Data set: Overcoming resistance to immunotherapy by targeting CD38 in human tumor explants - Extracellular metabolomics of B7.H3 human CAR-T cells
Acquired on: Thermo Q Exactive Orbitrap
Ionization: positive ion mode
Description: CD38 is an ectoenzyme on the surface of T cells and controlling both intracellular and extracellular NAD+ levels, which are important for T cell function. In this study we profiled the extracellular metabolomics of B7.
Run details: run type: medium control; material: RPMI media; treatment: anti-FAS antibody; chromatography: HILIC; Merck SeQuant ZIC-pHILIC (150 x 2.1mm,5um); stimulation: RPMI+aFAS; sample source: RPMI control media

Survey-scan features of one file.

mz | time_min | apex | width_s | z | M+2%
174.088 | 11.14 | 3.3e5 | 13 | - | -
232.118 | 11.14 | 2.6e5 | 12 | - | -
390.084 | 11.14 | 2.6e5 | 10 | - | -
83.060 | 11.16 | 2.9e6 | 10 | - | -
110.060 | 11.16 | 1.1e6 | 51 | - | -
217.130 | 11.16 | 6.5e5 | 25 | - | -
553.181 | 11.16 | 6.1e5 | 10 | - | -
282.082 | 11.16 | 2.7e5 | 13 | - | -
84.081 | 11.16 | 2.6e5 | 22 | - | -
381.161 | 11.16 | 2.6e5 | 6 | - | -
309.129 | 11.17 | 7.5e5 | 7 | - | -
291.155 | 11.17 | 6.5e5 | 13 | - | -
855.750 | 11.17 | 3.5e5 | 14 | - | -
206.114 | 11.19 | 3.6e5 | 12 | - | -
274.056 | 11.21 | 1.5e6 | 9 | - | -
314.108 | 11.21 | 7.0e5 | 9 | - | -
111.044 | 11.21 | 5.2e5 | 28 | - | -
278.087 | 11.21 | 4.9e5 | 12 | - | -
260.088 | 11.21 | 4.5e5 | 7 | - | -
331.148 | 11.21 | 3.8e5 | 14 | - | -
414.952 | 11.21 | 3.4e5 | 24 | - | -
272.113 | 11.21 | 3.0e5 | 56 | - | -
200.056 | 11.21 | 2.7e5 | 9 | - | -
379.183 | 11.21 | 2.7e5 | 12 | - | -
203.139 | 11.21 | 2.6e5 | 13 | - | -
323.156 | 11.23 | 1.5e6 | 12 | 1 | -
315.153 | 11.25 | 2.6e6 | 14 | 1 | -
112.087 | 11.25 | 2.0e6 | 35 | - | -
210.061 | 11.25 | 8.1e5 | 10 | - | -
252.993 | 11.27 | 1.0e6 | 23 | - | -
369.101 | 11.27 | 8.5e5 | 10 | - | -
248.077 | 11.27 | 5.5e5 | 10 | - | -
172.108 | 11.27 | 4.3e5 | 14 | - | -
231.011 | 11.27 | 3.5e5 | 20 | - | -
333.093 | 11.27 | 2.7e5 | 13 | - | -
284.197 | 11.27 | 2.7e5 | 20 | - | -
340.087 | 11.31 | 1.1e6 | 14 | - | -
300.108 | 11.31 | 1.1e6 | 10 | 1 | -
181.009 | 11.31 | 6.1e5 | 35 | - | -
362.070 | 11.31 | 5.7e5 | 12 | - | -
291.130 | 11.31 | 4.7e5 | 10 | - | -
158.129 | 11.31 | 4.2e5 | 16 | - | -
419.080 | 11.31 | 2.9e5 | 12 | - | -
138.055 | 11.33 | 1.5e6 | 13 | 1 | -
204.148 | 11.33 | 7.8e5 | 19 | - | -
120.045 | 11.33 | 3.1e5 | 13 | - | -
282.098 | 11.33 | 2.7e5 | 10 | - | -
436.933 | 11.33 | 2.6e5 | 23 | - | -
114.092 | 11.35 | 2.0e6 | 32 | - | -
234.122 | 11.35 | 3.5e5 | 12 | - | -
299.037 | 11.41 | 5.5e5 | 12 | - | -
417.064 | 11.42 | 4.8e5 | 12 | - | -
83.060 | 11.44 | 2.8e6 | 262 | - | -
221.150 | 11.44 | 5.9e5 | 12 | - | -
427.096 | 11.48 | 1.4e6 | 10 | 1 | 8
434.107 | 11.48 | 7.0e5 | 11 | - | -
234.077 | 11.48 | 6.1e5 | 58 | - | -
452.082 | 11.48 | 5.9e5 | 12 | - | -
236.124 | 11.48 | 3.0e5 | 15 | - | -
329.047 | 11.50 | 6.6e5 | 12 | - | -
341.047 | 11.52 | 2.8e5 | 9 | - | -
381.065 | 11.54 | 6.6e5 | 12 | - | -
411.111 | 11.54 | 2.8e5 | 14 | - | -
305.146 | 11.56 | 4.5e5 | 15 | - | -
295.094 | 11.58 | 1.7e6 | 13 | 1 | -
464.130 | 11.58 | 8.1e5 | 13 | 1 | -
367.096 | 11.58 | 3.8e5 | 12 | - | -
145.061 | 11.60 | 6.2e5 | 20 | - | -
261.121 | 11.64 | 2.7e5 | 34 | - | -
428.084 | 11.66 | 3.5e5 | 12 | - | -
276.155 | 11.68 | 4.8e5 | 11 | - | -
130.098 | 11.70 | 2.3e6 | 85 | - | -
273.145 | 11.70 | 4.3e5 | 25 | - | -
499.226 | 11.70 | 3.1e5 | 15 | 1 | -
192.051 | 11.72 | 6.2e5 | 11 | - | -
173.104 | 11.76 | 8.8e5 | 13 | 1 | -
291.155 | 11.80 | 6.1e5 | 29 | - | -
331.148 | 11.86 | 5.1e5 | 25 | 1 | -
201.984 | 11.87 | 8.8e5 | 13 | - | -
238.038 | 11.89 | 3.1e5 | 12 | - | -
147.113 | 11.93 | 7.9e5 | 21 | 1 | -
619.167 | 11.97 | 2.2e6 | 13 | 1 | 7
307.078 | 11.97 | 2.6e5 | 11 | - | -
164.067 | 11.99 | 1.6e6 | 60 | 1 | -
123.041 | 12.01 | 3.0e6 | 61 | 1 | 14
195.025 | 12.01 | 9.3e5 | 8 | 1 | 13
141.051 | 12.01 | 5.4e5 | 51 | 1 | 16
317.048 | 12.09 | 5.0e5 | 19 | 1 | -
262.888 | 12.11 | 5.1e5 | 8 | - | -
183.965 | 12.11 | 2.9e5 | 21 | - | -
657.236 | 12.17 | 6.6e5 | 48 | 1 | -
292.103 | 12.17 | 5.1e5 | 41 | - | -
183.029 | 12.17 | 3.7e5 | 15 | - | -
137.983 | 12.19 | 4.7e5 | 13 | - | -
202.997 | 12.19 | 4.1e5 | 15 | 1 | 14
277.056 | 12.19 | 3.5e5 | 14 | 1 | -
201.040 | 12.21 | 2.7e6 | 14 | 1 | -
312.093 | 12.21 | 7.0e5 | 13 | 1 | -
133.028 | 12.21 | 4.7e5 | 8 | - | -
465.926 | 12.21 | 3.3e5 | 11 | 1 | 27
